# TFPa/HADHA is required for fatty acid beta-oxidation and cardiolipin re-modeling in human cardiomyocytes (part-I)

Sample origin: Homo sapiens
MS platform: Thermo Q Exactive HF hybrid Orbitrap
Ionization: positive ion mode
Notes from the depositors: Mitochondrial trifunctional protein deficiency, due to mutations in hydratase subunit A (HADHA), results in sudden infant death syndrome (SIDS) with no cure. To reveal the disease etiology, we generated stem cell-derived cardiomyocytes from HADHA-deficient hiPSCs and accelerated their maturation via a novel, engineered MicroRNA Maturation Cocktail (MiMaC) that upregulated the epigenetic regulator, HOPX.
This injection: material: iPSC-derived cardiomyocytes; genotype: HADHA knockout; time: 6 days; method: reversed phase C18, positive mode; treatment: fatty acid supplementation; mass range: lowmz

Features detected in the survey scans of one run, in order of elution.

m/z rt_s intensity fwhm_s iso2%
233.112 345 4.3e5 6 -
214.101 346 7.4e5 4 -
186.904 346 4.9e5 5 -
304.215 346 2.7e5 3 -
774.540 346 2.3e6 8 -
750.617 346 5.8e5 5 -
794.568 346 5.2e5 3 -
756.553 346 4.5e5 3 -
749.528 346 3.6e5 5 -
282.279 346 2.9e5 10 -
187.150 346 1.9e5 4 -
864.572 347 7.7e5 5 -
634.540 348 1.7e6 4 10
492.405 348 5.9e5 8 -
784.621 348 4.9e5 4 -
479.392 348 4.4e5 8 -
792.590 348 4.1e5 8 -
167.034 348 3.2e5 6 -
796.529 348 2.9e5 5 -
802.622 348 2.3e5 3 -
808.582 348 2.0e5 3 -
860.614 348 7.8e5 4 12
800.556 348 7.5e5 5 -
436.342 348 6.0e5 7 -
848.693 348 3.7e5 4 -
733.593 348 3.6e5 3 -
639.496 348 3.5e5 3 -
381.283 348 3.0e5 7 -
797.531 348 2.6e5 3 -
199.152 348 2.3e5 3 -
187.057 349 3.9e5 7 -
195.123 349 2.4e5 2 -
214.109 349 2.1e5 3 -
639.640 349 1.3e6 4 12
818.603 349 1.1e6 4 -
847.690 349 9.9e5 4 -
732.589 349 5.8e5 5 -
653.656 349 5.6e5 4 -
590.491 349 2.3e5 3 -
323.197 349 1.8e5 6 -
301.141 350 1.7e6 7 -
1126.044 350 1.3e6 2 35
685.436 350 1.3e6 3 7
736.543 350 1.0e6 3 -
707.491 350 8.9e5 3 -
698.510 350 6.6e5 4 -
799.631 350 5.9e5 6 -
756.582 350 5.3e5 4 -
597.574 350 4.5e5 4 -
722.529 350 3.5e5 3 -
767.582 350 2.5e5 3 -
265.143 350 2.4e5 6 -
1104.062 350 2.0e5 3 -
138.131 350 1.9e5 3 -
821.673 350 1.8e5 4 -
822.637 351 2.2e6 4 15
766.580 351 1.3e6 4 -
596.572 351 1.2e6 4 -
682.487 351 1.1e6 4 -
746.507 351 4.9e5 3 -
536.531 351 4.8e5 5 -
666.463 351 4.7e5 4 -
413.266 351 4.4e5 7 -
325.220 351 4.0e5 9 -
576.524 351 2.9e5 4 -
165.860 351 2.6e5 4 -
611.584 351 2.1e5 2 -
209.081 352 9.5e5 6 -
792.551 352 8.1e5 3 -
236.168 352 8.0e5 13 -
795.572 352 7.1e5 4 -
540.535 352 5.6e5 4 -
782.607 352 2.8e5 2 -
808.622 352 2.1e5 5 -
785.588 352 2.0e5 2 -
210.058 352 1.8e5 3 -
131.162 353 2.0e6 13 -
608.525 353 5.1e5 3 -
550.628 353 2.0e6 4 -
794.568 353 1.5e6 4 -
775.543 353 1.3e6 7 -
758.606 353 1.3e6 4 -
781.620 353 1.0e6 7 -
678.543 353 9.6e5 3 -
732.554 353 8.2e5 3 -
175.632 353 7.2e5 4 -
834.599 353 7.0e5 5 -
865.651 353 5.6e5 9 -
734.605 353 4.8e5 4 -
203.150 353 4.5e5 3 -
561.525 353 4.3e5 3 -
175.637 353 4.2e5 4 -
826.632 353 3.3e5 3 -
175.883 353 3.1e5 3 -
789.649 353 2.5e5 3 -
175.888 353 2.3e5 3 -
192.639 353 2.1e5 2 -
189.906 354 8.4e5 4 -
190.157 354 4.2e5 4 -
304.208 354 3.8e5 5 -
462.298 354 2.1e5 3 -
203.156 354 3.0e5 4 -
393.290 354 2.5e5 3 -
188.136 355 1.4e6 4 -
740.559 355 1.3e6 5 -
864.647 355 9.7e5 8 -
188.142 355 8.5e5 4 -
188.387 355 6.7e5 4 -
189.911 355 5.7e5 4 -
732.591 355 5.5e5 5 -
188.392 355 4.2e5 5 -
611.539 355 3.8e5 4 -
484.283 355 3.7e5 2 -
195.157 355 3.1e5 5 -
190.162 355 2.7e5 4 -
203.402 355 2.1e5 5 -
214.147 355 2.2e5 6 -
658.540 357 2.5e5 5 -
634.540 357 4.3e5 5 -
660.556 357 4.0e5 3 -
125.000 357 3.9e5 2 -
759.573 357 3.2e5 3 -
151.027 357 1.9e5 5 -
190.652 358 1.7e6 3 -
705.562 358 1.5e6 3 -
800.556 358 1.3e6 3 -
190.897 358 1.2e6 3 -
551.551 358 1.2e6 3 -
750.539 358 1.2e6 4 -
184.073 358 1.0e6 2 -
787.603 358 8.4e5 4 -
190.903 358 7.1e5 3 -
492.404 358 5.8e5 5 -
767.578 358 5.2e5 2 -
782.567 358 4.6e5 2 -
806.637 358 4.4e5 2 -
121.028 358 2.9e5 4 -
792.553 358 2.6e5 2 -
182.137 358 2.5e5 5 -
191.148 358 2.1e5 4 -
304.209 358 5.4e5 8 -
787.101 359 4.8e5 3 -
413.266 359 4.6e5 4 -
130.161 359 3.4e5 5 -
798.092 359 2.8e5 3 -
833.650 359 2.2e6 4 14
758.605 359 6.8e5 5 -
202.919 359 1.8e5 2 -
869.560 360 2.0e5 3 -
799.602 361 1.1e6 4 -
807.634 361 4.5e5 6 -
734.605 361 4.3e5 5 -
832.653 361 4.0e5 6 -
878.584 361 3.3e5 4 -
812.102 361 2.9e5 1 -
202.914 361 2.6e5 5 -
840.571 361 2.5e5 3 -
826.571 361 4.0e5 5 -
811.100 362 1.0e6 3 -
735.608 362 3.3e5 4 -
1193.912 362 3.0e5 3 -
197.156 362 2.0e6 6 -
197.401 362 1.6e6 6 -
818.593 362 1.6e6 7 -
780.591 362 1.1e6 4 -
197.407 362 1.0e6 5 -
844.607 362 6.0e5 7 -
224.201 362 2.8e5 14 -
131.163 363 2.2e6 3 -
164.136 363 4.7e5 34 -
750.546 363 2.7e5 1 -
826.632 364 7.9e5 4 -
558.509 364 5.2e5 4 -
638.655 364 3.4e5 3 -
551.551 364 1.6e6 4 -
740.559 364 4.7e5 5 -
203.660 364 2.4e5 5 -
563.465 364 2.4e5 2 -
865.651 365 8.0e5 4 -
192.639 365 5.9e5 4 -
192.644 365 3.8e5 4 -
629.550 365 3.6e5 4 -
767.577 365 3.2e5 6 -
192.890 365 2.8e5 4 -
138.091 366 2.7e5 9 -
766.574 366 6.8e5 7 -
167.034 366 4.0e5 9 -
199.180 366 1.9e5 5 -
584.525 366 2.5e6 8 -
864.647 366 1.7e6 4 -
836.614 366 1.7e6 6 -
838.631 366 1.5e6 4 -
716.558 366 1.0e6 4 -
820.620 366 6.0e5 4 -
302.144 366 6.0e5 6 -
532.439 366 5.0e5 4 -
818.563 366 4.5e5 3 -
790.557 366 4.0e5 2 -
203.654 366 3.9e5 6 -
617.514 366 3.8e5 3 -
